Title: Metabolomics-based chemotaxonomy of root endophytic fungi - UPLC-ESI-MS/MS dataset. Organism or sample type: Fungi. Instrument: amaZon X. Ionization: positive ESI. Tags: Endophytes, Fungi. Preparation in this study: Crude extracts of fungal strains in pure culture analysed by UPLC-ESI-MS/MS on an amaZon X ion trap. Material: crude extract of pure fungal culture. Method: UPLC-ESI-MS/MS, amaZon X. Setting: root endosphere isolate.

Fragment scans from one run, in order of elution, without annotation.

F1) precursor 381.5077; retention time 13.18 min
{336.1486, 1000},{323.0528, 914},{367.9904, 607},{188.8656, 571},{354.2400, 481},{338.2095, 287},{338.9895, 254},{281.1760, 221}.

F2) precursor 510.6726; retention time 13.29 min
{480.2849, 1000},{481.2647, 297},{304.0972, 199},{274.1426, 194},{482.3037, 89},{276.1591, 82},{246.0963, 49},{305.1028, 37},{452.2742, 36},{234.0353, 36},{175.0773, 35},{260.1357, 34},{177.0322, 30},{272.0842, 29},{463.2256, 25},{286.0785, 21},{218.0826, 20}.

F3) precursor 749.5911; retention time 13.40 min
{483.2278, 1000},{497.2670, 252},{501.2406, 220},{484.2401, 191},{516.2882, 184},{515.1840, 111},{747.4987, 94},{502.2559, 90},{498.2911, 68},{481.2903, 55},{709.3081, 52},{273.9527, 36},{731.3622, 31},{556.6947, 31},{732.7057, 25},{563.0963, 23},{728.9932, 23},{618.1155, 22},{482.1859, 22},{467.0246, 21}.

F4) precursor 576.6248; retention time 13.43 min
{320.0677, 1000},{260.0746, 161},{321.0222, 160},{558.3579, 102},{292.0922, 89},{556.3868, 73},{232.0700, 65},{495.1097, 56},{559.3625, 46},{352.1470, 43},{447.1185, 42},{261.0529, 34},{189.0889, 30},{530.1696, 28},{332.0934, 27},{277.1483, 27},{279.0949, 24},{538.3541, 24},{540.3191, 24},{557.4620, 23},{265.0550, 23},{461.1677, 22}.

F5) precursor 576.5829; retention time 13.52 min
{320.0552, 1000},{260.0704, 182},{321.0238, 160},{292.0959, 104},{558.4060, 85},{556.3928, 57},{352.0999, 57},{447.0451, 45},{232.1267, 44},{350.0010, 35},{218.0968, 35},{538.4580, 35},{189.1057, 33},{559.3801, 29},{293.0490, 27},{261.0892, 26},{328.1273, 23},{264.0541, 23},{530.2250, 22},{539.3889, 21},{276.1652, 20}.

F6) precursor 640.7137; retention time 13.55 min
{553.1936, 1000},{283.1529, 332},{554.2000, 298},{311.1086, 241},{621.1782, 178},{358.9975, 119},{315.0920, 111},{316.0578, 102},{361.0524, 91},{360.0775, 79},{328.9724, 71},{576.3679, 65},{607.2590, 63},{594.3148, 61},{535.1320, 56},{483.2898, 54},{455.1703, 53},{526.6572, 51},{254.8618, 50},{595.1204, 49},{609.4593, 49},{471.1494, 48}.

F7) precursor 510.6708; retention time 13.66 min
{480.2802, 1000},{481.3380, 432},{304.0810, 263},{274.0895, 174},{482.2339, 130},{226.8865, 97},{246.0673, 89},{259.1543, 84},{234.0465, 82},{305.0826, 58},{276.1135, 51},{452.2462, 43},{300.0148, 43},{478.2940, 42},{272.0610, 40},{492.2956, 34},{214.8754, 32},{298.0489, 29},{277.2336, 29},{228.9847, 25},{285.9974, 22},{445.1781, 22}.

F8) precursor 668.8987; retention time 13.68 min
{311.1664, 1000},{283.1642, 634},{312.1548, 174},{284.1005, 107},{466.1825, 66},{317.0496, 65},{652.4635, 44},{465.1732, 41},{553.3771, 39},{358.1633, 37},{358.9703, 33},{386.1474, 27},{336.9702, 26},{483.1382, 26},{315.1285, 22},{648.5423, 22},{497.4244, 20}.

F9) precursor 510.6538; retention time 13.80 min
{480.2777, 1000},{481.2797, 348},{304.1081, 250},{274.0897, 154},{226.8687, 104},{234.0714, 82},{246.0724, 76},{482.3199, 74},{276.1859, 69},{300.0515, 62},{305.1438, 40},{259.1283, 34},{272.0865, 34},{286.1115, 31},{177.0767, 30},{227.8657, 30},{189.1966, 28},{452.2105, 28},{257.0950, 25},{275.1485, 25},{463.2216, 23},{491.2221, 23}.

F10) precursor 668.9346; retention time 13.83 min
{466.1399, 1000},{317.0004, 975},{283.0942, 889},{455.0060, 672},{409.9814, 644},{608.3183, 611},{649.2707, 601},{311.2866, 481},{605.2870, 463},{419.0265, 459},{465.2342, 387},{491.1352, 358},{439.9593, 342},{481.1077, 335},{353.9930, 324},{391.0336, 322},{318.1422, 320},{625.2527, 319},{623.3695, 309},{631.3575, 307},{557.0431, 301},{355.0914, 296}.

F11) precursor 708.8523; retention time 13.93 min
{444.1224, 1000},{445.1370, 277},{472.1158, 151},{490.1715, 87},{473.1657, 69},{663.3231, 51},{474.1408, 41},{693.2384, 40},{278.9278, 32},{446.0407, 27},{491.1289, 27},{296.8517, 27},{664.3766, 23},{607.2648, 20}.

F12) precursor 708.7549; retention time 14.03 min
{444.1457, 1000},{445.1212, 251},{472.1275, 190},{474.1593, 71},{490.1237, 57},{693.3118, 54},{626.2266, 43},{473.1788, 39},{694.3407, 32},{663.4239, 31},{475.2363, 22}.

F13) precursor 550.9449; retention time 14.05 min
{298.2018, 1000},{299.2807, 228},{532.3819, 161},{296.2365, 132},{294.0396, 130},{467.0440, 120},{463.0149, 109},{533.2257, 104},{468.1472, 100},{233.0258, 85},{342.9641, 71},{300.1498, 62},{504.8318, 61},{462.3133, 61},{424.0220, 59},{532.0823, 58},{315.1166, 56},{473.5798, 54},{311.2094, 53},{505.2885, 53},{185.1469, 51},{514.2905, 47}.

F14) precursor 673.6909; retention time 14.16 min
{337.0795, 1000},{393.0617, 399},{338.0304, 122},{394.0216, 78},{335.0508, 40},{456.9211, 30},{543.2638, 29}.

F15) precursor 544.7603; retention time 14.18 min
{293.1353, 1000},{320.1540, 820},{338.1445, 614},{366.1562, 480},{294.1067, 198},{321.0989, 174},{339.1817, 165},{292.1493, 133},{367.0669, 69},{516.3975, 52},{310.1395, 46},{368.0330, 37},{149.0524, 29},{295.1375, 29},{231.9312, 28},{431.1894, 28},{189.0484, 27},{260.0294, 26},{302.1427, 26},{432.1142, 24},{328.0534, 24},{251.9596, 23}.

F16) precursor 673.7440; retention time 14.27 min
{337.0704, 1000},{393.0222, 462},{338.0390, 121},{561.2278, 96},{456.8295, 94},{394.0648, 74},{655.4604, 60},{671.5398, 30},{459.0090, 28},{454.1386, 28},{374.9918, 28},{390.9548, 27},{375.8802, 25},{543.2592, 22},{418.9759, 21},{605.3601, 21},{459.7962, 20}.

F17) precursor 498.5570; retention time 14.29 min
{468.2888, 1000},{292.1460, 426},{469.2645, 394},{293.0871, 97},{264.1787, 89},{470.2867, 51},{262.1291, 48},{246.0696, 39},{234.0716, 39},{466.3400, 28},{440.2905, 26},{265.2361, 24},{274.1364, 23},{177.1024, 23},{480.2897, 22},{247.0596, 21}.

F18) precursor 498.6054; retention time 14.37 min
{468.2741, 1000},{292.1341, 520},{469.3101, 394},{293.1616, 105},{264.1033, 100},{470.2707, 93},{262.1737, 51},{274.1756, 44},{246.0658, 39},{234.0760, 36},{247.1042, 31},{440.2720, 30},{265.1810, 28},{471.3022, 25},{480.2476, 23},{466.3350, 23}.

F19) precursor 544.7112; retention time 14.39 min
{293.1485, 1000},{320.1727, 823},{338.1398, 468},{366.1729, 438},{514.3483, 307},{294.0992, 221},{292.1864, 166},{321.1312, 129},{278.1597, 112},{339.1253, 88},{391.0131, 86},{500.1533, 86},{460.9143, 78},{419.1894, 70},{260.0190, 65},{496.2405, 63},{380.1154, 60},{183.9906, 59},{196.9905, 56},{170.9462, 51},{261.0504, 47},{295.0532, 46}.

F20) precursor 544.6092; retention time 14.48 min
{260.0568, 1000},{293.1645, 976},{320.1219, 934},{514.2671, 430},{338.1254, 405},{486.2399, 299},{366.1487, 294},{283.9910, 233},{431.0462, 209},{294.0955, 208},{516.3756, 205},{232.9593, 201},{261.0392, 188},{321.2045, 186},{542.3634, 174},{334.1786, 169},{497.2726, 149},{247.8967, 145},{264.2092, 143},{295.0843, 138},{194.0219, 130},{461.2726, 122}.

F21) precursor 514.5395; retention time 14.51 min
{308.1268, 1000},{263.0499, 696},{495.1512, 468},{327.0080, 462},{486.2426, 447},{496.2317, 393},{264.0559, 336},{248.9966, 306},{281.1440, 288},{261.0444, 271},{310.1302, 265},{482.3244, 248},{283.1333, 245},{452.1154, 205},{425.3030, 198},{337.0356, 190},{498.3878, 188},{422.2821, 185},{346.0607, 182},{488.3564, 180},{309.0217, 179},{329.0945, 173}.

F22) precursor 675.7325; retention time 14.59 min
{541.2261, 1000},{389.0059, 939},{418.9547, 563},{657.3275, 394},{542.2535, 278},{669.4182, 224},{389.9510, 175},{645.2951, 158},{501.2206, 143},{671.4208, 141},{390.9827, 134},{658.4069, 134},{284.9595, 118},{419.9675, 113},{670.3038, 99},{646.3257, 77},{515.1461, 76},{591.2150, 68},{436.9953, 63},{656.4256, 45},{420.9936, 45},{654.3743, 42}.

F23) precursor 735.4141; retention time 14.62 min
{653.3344, 1000},{501.2325, 970},{519.2644, 668},{385.1224, 323},{502.2231, 296},{654.3502, 280},{520.2411, 147},{731.5162, 107},{517.2534, 103},{386.1374, 97},{515.2186, 88},{533.1725, 75},{518.2161, 72},{729.4364, 63},{655.3427, 56},{727.4454, 51},{730.4422, 40},{676.3654, 40},{503.2334, 38},{635.2951, 38},{675.3762, 33},{732.4771, 32}.

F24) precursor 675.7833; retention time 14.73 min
{339.1057, 1000},{395.0550, 562},{541.2401, 216},{388.9768, 189},{340.1266, 183},{419.0642, 156},{542.2369, 134},{337.0975, 104},{673.4067, 94},{657.3345, 78},{396.1376, 74},{503.2884, 58},{656.4277, 55},{420.9483, 51},{391.0335, 46},{389.9650, 43},{644.4594, 41},{393.1173, 39},{505.1004, 38},{422.9614, 37},{296.8344, 36},{440.0532, 34}.

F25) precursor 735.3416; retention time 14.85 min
{653.3822, 1000},{654.2926, 291},{533.3269, 29}.

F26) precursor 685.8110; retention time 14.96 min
{499.2480, 1000},{542.4281, 394},{604.2286, 379},{286.9415, 360},{344.9907, 321},{558.2092, 250},{683.2380, 243},{648.4285, 238},{670.5532, 222},{501.2857, 216},{602.8417, 200},{347.0839, 200},{603.5264, 191},{598.1470, 186},{603.2737, 176},{411.9910, 170},{355.1156, 150},{269.9960, 149},{573.3347, 135},{667.3650, 128},{665.3342, 128},{500.1095, 107}.

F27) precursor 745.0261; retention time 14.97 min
{663.4127, 1000},{664.3210, 372},{607.3932, 140},{608.3974, 45},{665.2094, 29},{665.4899, 26},{609.3590, 26}.

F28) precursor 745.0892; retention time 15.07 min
{663.3973, 1000},{664.3911, 465},{607.3649, 137},{665.4000, 106},{608.3816, 70},{663.9277, 30},{662.9373, 25},{510.3885, 24}.

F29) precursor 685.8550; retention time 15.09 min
{350.9789, 1000},{351.2242, 609},{616.4391, 590},{499.2323, 581},{300.9911, 354},{649.3344, 349},{615.4192, 343},{489.2501, 332},{669.3722, 299},{639.5227, 298},{641.2372, 279},{407.0549, 259},{500.1242, 253},{457.9906, 253},{515.2198, 242},{449.0442, 230},{597.2853, 223},{501.3806, 207},{640.2442, 196},{395.1782, 189},{505.1060, 173},{450.2036, 171}.

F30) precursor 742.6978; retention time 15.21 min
{663.3844, 1000},{607.3652, 224},{664.3492, 215},{608.3616, 114},{664.0392, 38},{551.1970, 33},{662.5400, 31}.
